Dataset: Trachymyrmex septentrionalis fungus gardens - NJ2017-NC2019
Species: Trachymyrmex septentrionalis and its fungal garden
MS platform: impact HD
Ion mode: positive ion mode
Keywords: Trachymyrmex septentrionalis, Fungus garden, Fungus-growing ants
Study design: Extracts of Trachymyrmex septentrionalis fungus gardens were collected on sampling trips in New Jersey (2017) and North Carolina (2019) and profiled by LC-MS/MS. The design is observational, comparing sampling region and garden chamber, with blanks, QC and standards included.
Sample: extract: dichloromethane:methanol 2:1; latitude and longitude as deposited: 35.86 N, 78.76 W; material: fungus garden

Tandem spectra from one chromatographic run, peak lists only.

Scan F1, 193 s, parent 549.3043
strong (>30%): 157.0800 171.0970 173.1130 267.1468 546.3090 547.3181 549.3031
medium (5-30%): 159.0964 189.1083 203.1248 217.1070 245.1041 249.1348 467.2724

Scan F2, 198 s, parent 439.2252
strong (>30%): 439.2249
medium (5-30%): 369.1805
weak (<5%): 169.0259 180.0469 203.0345 222.0962 259.1539 260.1570 261.1705 262.1722 277.1658 370.1861 437.2168 437.2427

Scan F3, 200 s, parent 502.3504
strong (>30%): 502.3491
medium (5-30%): 133.0766 145.0788 157.0794 159.0959 173.1115 185.1135 189.1089 470.3195 500.3347
weak (<5%): 113.0331 135.0580 452.3160 485.2843

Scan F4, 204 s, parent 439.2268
strong (>30%): 437.2108 439.2244
medium (5-30%): 119.0613 135.0560 145.0800 147.0945 159.0972 173.1102 175.1303 177.0727 203.0363 259.1495 381.1879 437.2453

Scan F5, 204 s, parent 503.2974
strong (>30%): 133.0774 145.0786 159.0946 173.1122 183.0976 185.1131 187.1301 189.1078 203.1242 217.1062 323.0815 501.2775 501.3336 503.2974

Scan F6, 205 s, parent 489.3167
strong (>30%): 309.1017 341.1278
medium (5-30%): 119.0591 121.0755 133.0770 145.0785 157.0787 161.0731 171.0961 173.1129 183.0977 185.1129 203.1252 310.1061

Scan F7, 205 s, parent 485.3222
strong (>30%): 309.1017 341.1300
medium (5-30%): 119.0594 121.0751 133.0770 145.0778 159.0959 173.1126 185.1142 187.0930 201.1092 203.1253 265.0726 310.1050

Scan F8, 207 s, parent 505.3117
strong (>30%): 502.3499 503.3533
medium (5-30%): 145.0774 159.0955 161.1108 171.0962 173.1117 175.1272 185.1125 187.1294 470.3213 487.3025 503.2915
weak (<5%): 191.1237

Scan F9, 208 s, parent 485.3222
strong (>30%): 105.0420 119.0595 121.0751 133.0766 145.0785 159.0949 171.0972 173.1124 175.1275 185.1136 187.1292 197.1142 199.1296 203.1276

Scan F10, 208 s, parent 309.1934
strong (>30%): 309.1918
medium (5-30%): 105.0427 109.0354 121.0748 138.1023 147.0588 147.0962 149.0741 159.0591 173.1141 175.0910 291.1793 292.2159 293.2140

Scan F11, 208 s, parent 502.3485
strong (>30%): 502.3494
medium (5-30%): 107.0581 119.0599 147.0934 159.0948 161.0755 171.0968 173.1125 175.1279 185.1133 189.1092 199.1301 203.1243 500.3256

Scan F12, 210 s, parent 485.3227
strong (>30%): 119.0597 121.0752 145.0781 147.0938 157.0791 159.0945 171.0968 173.1128 175.1284 185.1129 187.1283 199.1299 201.1461 203.1253
